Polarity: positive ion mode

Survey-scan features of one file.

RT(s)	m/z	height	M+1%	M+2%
886	158.969	1.7e1	-	-
886	507.487	1.0e1	-	-
886	271.093	2.4e1	-	-
886	286.907	1.9e1	-	-
886	604.588	1.7e1	-	-
887	186.979	4.1e1	-	-
887	582.590	1.7e1	-	-
887	616.582	1.7e1	-	-
887	433.241	1.3e1	-	-
887	672.634	1.3e1	-	-
887	550.534	2.8e1	-	-
887	568.594	1.6e1	-	-
887	553.540	9.2e0	-	-
888	114.015	1.6e1	-	-
888	579.568	1.3e1	-	-
888	605.576	1.1e1	-	-
888	538.539	2.0e1	-	-
888	492.453	1.5e1	-	-
889	580.576	2.7e1	-	-
889	270.596	1.8e1	-	-
889	312.265	1.5e1	-	-
889	607.167	1.5e1	-	-
889	484.478	1.3e1	-	-
889	518.466	1.2e1	-	-
889	454.437	9.1e0	-	-
889	449.256	2.9e1	-	-
889	165.991	2.2e1	-	-
889	608.616	2.0e1	-	-
889	526.537	1.8e1	-	-
889	468.452	1.7e1	-	-
889	100.958	1.6e1	-	-
889	149.026	1.2e1	-	-
890	302.981	2.4e1	-	-
890	552.561	2.2e1	-	-
890	496.496	1.9e1	-	-
890	685.114	1.6e1	-	-
890	470.470	1.3e1	-	-
890	256.923	1.1e1	-	-
890	639.130	3.4e1	-	-
891	284.911	3.4e1	-	-
891	548.514	2.6e1	-	-
891	522.501	2.4e1	-	-
891	494.474	1.8e1	-	-
891	138.978	1.5e1	-	-
891	565.550	1.3e1	-	-
891	269.100	9.1e0	-	-
891	648.645	1.7e1	-	-
892	536.517	2.7e1	-	-
892	527.238	2.7e1	-	-
892	606.595	2.5e1	-	-
892	483.266	1.9e1	-	-
892	538.204	1.4e1	-	-
892	273.170	1.1e1	-	-
892	510.504	2.3e1	-	-
892	271.093	1.9e1	-	-
892	560.514	1.8e1	-	-
892	433.228	1.5e1	-	-
892	715.191	1.4e1	-	-
892	544.491	1.4e1	-	-
892	658.629	1.3e1	-	-
892	686.509	1.3e1	-	-
893	540.194	3.1e1	-	-
893	102.127	1.0e1	-	-
893	582.588	2.4e1	-	-
893	543.202	2.2e1	-	-
894	542.197	2.8e1	-	-
894	590.571	2.6e1	-	-
894	648.655	1.9e1	-	-
894	607.186	1.8e1	-	-
894	512.519	1.6e1	-	-
894	532.487	1.3e1	-	-
894	508.491	3.1e1	-	-
894	927.239	1.3e1	-	-
894	525.528	1.2e1	-	-
895	284.916	4.4e1	-	-
895	639.128	2.6e1	-	-
895	494.810	1.8e1	-	-
895	270.595	1.4e1	-	-
895	558.487	1.3e1	-	-
896	245.884	4.2e1	-	-
896	592.589	2.9e1	-	-
896	538.534	2.4e1	-	-
896	608.615	2.3e1	-	-
896	676.679	1.2e1	-	-
896	550.527	2.3e1	-	-
896	644.616	1.7e1	-	-
896	535.499	1.4e1	-	-
896	509.482	1.1e1	-	-
897	510.492	2.7e1	-	-
897	637.634	1.6e1	-	-
897	478.439	1.4e1	-	-
897	470.473	1.1e1	-	-
897	271.098	2.7e1	-	-
897	580.586	2.5e1	-	-
897	630.592	1.7e1	-	-
897	507.470	1.1e1	-	-
897	528.244	9.7e0	-	-
898	537.192	3.0e1	-	-
898	158.967	2.3e1	-	-
898	632.617	1.8e1	61	-
898	146.985	1.7e1	-	-
898	567.580	1.3e1	-	-
898	564.557	2.3e1	-	-
898	554.566	2.1e1	-	-
898	767.483	1.6e1	-	-
898	542.567	1.2e1	-	-
899	492.461	2.0e1	-	-
899	520.484	1.9e1	-	-
899	641.127	1.7e1	-	-
899	572.509	1.3e1	-	-
899	113.519	1.3e1	-	-
899	534.501	3.2e1	-	-
899	494.473	2.4e1	-	-
899	664.671	1.7e1	-	-
899	492.469	1.4e1	-	-
899	928.251	1.0e1	-	-
899	577.566	1.0e1	-	-
900	142.992	3.4e1	-	-
900	496.488	3.1e1	-	-
900	527.230	2.4e1	-	-
900	647.441	2.0e1	-	-
900	642.467	1.7e1	-	-
900	483.275	1.4e1	-	-
900	674.643	1.2e1	-	-
900	125.975	1.2e1	-	-
900	146.976	1.2e1	-	-
900	138.982	2.9e1	-	-
900	562.541	2.7e1	-	-
900	639.140	2.7e1	-	-
900	256.919	2.4e1	-	-
900	302.983	2.3e1	-	-
900	530.470	1.6e1	-	-
900	691.447	1.5e1	-	-
900	581.589	1.4e1	-	-
900	484.499	1.2e1	-	-
900	635.658	1.1e1	-	-
901	580.577	2.4e1	-	-
901	596.611	2.3e1	-	-
901	678.677	1.9e1	-	-
901	656.590	1.7e1	-	-
901	165.993	5.0e1	-	-
901	646.631	2.2e1	-	-
901	636.657	2.1e1	-	-
902	522.500	2.3e1	-	-
902	632.607	1.6e1	-	-
902	528.557	1.6e1	-	-
902	178.991	1.3e1	-	-
902	607.598	1.2e1	-	-
902	592.579	2.9e1	-	-
902	600.556	1.9e1	-	-
902	167.986	1.8e1	-	-
902	182.191	1.0e1	-	-
903	498.501	2.7e1	-	-
903	594.592	2.6e1	-	-
903	468.461	1.9e1	-	-
903	558.507	1.3e1	-	-
903	615.556	1.1e1	-	-
903	534.509	3.4e1	-	-
903	138.976	2.9e1	-	-
903	566.554	2.7e1	-	-
903	527.242	2.5e1	-	-
903	618.597	2.4e1	-	-
903	616.575	1.8e1	-	-
903	563.535	1.8e1	-	-
903	467.270	1.8e1	-	-
903	504.458	1.4e1	-	-
903	246.879	1.4e1	-	-
903	207.019	1.3e1	-	-
903	530.463	1.3e1	-	-
903	544.492	1.3e1	-	-
903	224.988	1.1e1	-	-
904	604.585	3.1e1	-	-
904	546.501	2.6e1	-	-
904	137.969	1.7e1	-	-
904	449.268	1.5e1	-	-
904	598.459	2.6e1	-	-
904	647.629	1.7e1	-	-
905	113.966	4.0e1	-	-
905	520.490	3.3e1	-	-
905	549.517	2.0e1	-	-
905	244.885	1.7e1	-	-
905	649.659	1.6e1	-	-
905	535.509	1.4e1	-	-
905	603.406	2.9e1	-	-
905	100.959	2.4e1	-	-
905	311.264	2.4e1	-	-
905	565.561	2.1e1	-	-
905	591.572	1.9e1	-	-
905	110.521	1.3e1	-	-
905	285.915	1.2e1	-	-
905	495.471	1.1e1	-	-
906	674.651	1.9e1	-	-
906	467.280	1.8e1	-	-
906	185.987	1.6e1	-	-
906	304.893	1.5e1	-	-
906	779.514	1.3e1	-	-
906	629.160	9.1e0	-	-
906	453.785	3.9e1	-	-
906	562.529	2.9e1	-	-
906	113.518	1.9e1	-	-
